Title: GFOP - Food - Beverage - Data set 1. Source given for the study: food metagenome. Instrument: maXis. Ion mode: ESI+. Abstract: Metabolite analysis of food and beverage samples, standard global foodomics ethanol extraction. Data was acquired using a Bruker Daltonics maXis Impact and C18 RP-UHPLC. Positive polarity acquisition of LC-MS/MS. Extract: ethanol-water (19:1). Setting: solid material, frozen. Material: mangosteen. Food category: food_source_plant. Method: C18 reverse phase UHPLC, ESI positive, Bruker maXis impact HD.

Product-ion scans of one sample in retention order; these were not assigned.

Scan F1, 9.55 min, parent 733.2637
325.107:100%
409.166:41%
326.112:25%
271.060:16%
410.170:13%
353.106:10%
391.155:8%
365.104:7%
447.290:7%
355.116:6%
677.205:6%
603.534:5%
647.328:4%
419.150:4%

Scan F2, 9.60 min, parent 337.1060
298.312:100%
256.264:17%
299.313:10%
257.271:4%
281.048:4%

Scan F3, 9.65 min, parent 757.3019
379.155:100%
380.158:25%
323.092:21%
389.139:9%
324.096:5%
701.238:4%
381.161:3%
361.145:3%
390.144:3%
325.106:3%
445.202:3%
363.125:2%
333.076:2%

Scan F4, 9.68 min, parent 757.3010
379.155:100%
380.158:25%
323.091:22%
325.106:8%
445.202:6%
389.139:5%
324.096:5%
381.163:4%
446.204:2%
361.145:2%

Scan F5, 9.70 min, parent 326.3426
326.344:100%
284.296:17%
271.062:12%
241.050:5%
285.300:5%
286.312:4%
88.075:4%

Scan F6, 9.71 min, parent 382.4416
382.441:100%
325.106:22%
324.093:11%
269.043:10%
270.052:7%
270.318:7%
323.092:7%
326.117:5%

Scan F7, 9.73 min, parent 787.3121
409.165:100%
410.169:26%
353.104:12%
184.074:6%
411.171:4%
389.138:4%
731.248:3%
419.148:3%
445.201:3%
354.105:2%

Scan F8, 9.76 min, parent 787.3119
409.165:100%
379.154:63%
410.169:27%
337.108:18%
380.159:16%
323.092:16%
353.103:13%
355.118:9%
325.107:9%
184.073:9%
445.203:5%
411.173:5%
787.312:5%
338.110:4%

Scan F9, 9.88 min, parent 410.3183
151.076:100%
191.107:19%
189.091:16%
152.080:13%
353.102:12%
150.068:11%
163.149:8%
203.108:7%
206.129:6%
205.122:5%
121.102:5%
217.124:4%
190.096:4%
149.132:4%

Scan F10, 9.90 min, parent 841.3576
379.155:100%
463.213:42%
380.158:26%
464.214:15%
323.092:13%
407.149:11%
431.149:9%
445.201:8%
325.107:7%
409.164:7%
389.102:5%
529.261:5%
408.152:4%
381.159:4%

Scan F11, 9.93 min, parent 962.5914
962.590:100%
683.365:7%
681.345:5%
682.343:3%
684.369:2%
799.531:2%
365.107:2%
336.269:1%
335.264:1%
337.266:1%

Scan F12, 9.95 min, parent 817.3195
409.165:100%
410.169:23%
351.124:16%
295.061:13%
353.103:11%
355.116:10%
411.176:7%
475.212:5%
337.105:5%
817.331:5%
421.165:4%
356.122:4%
365.107:4%
419.155:3%
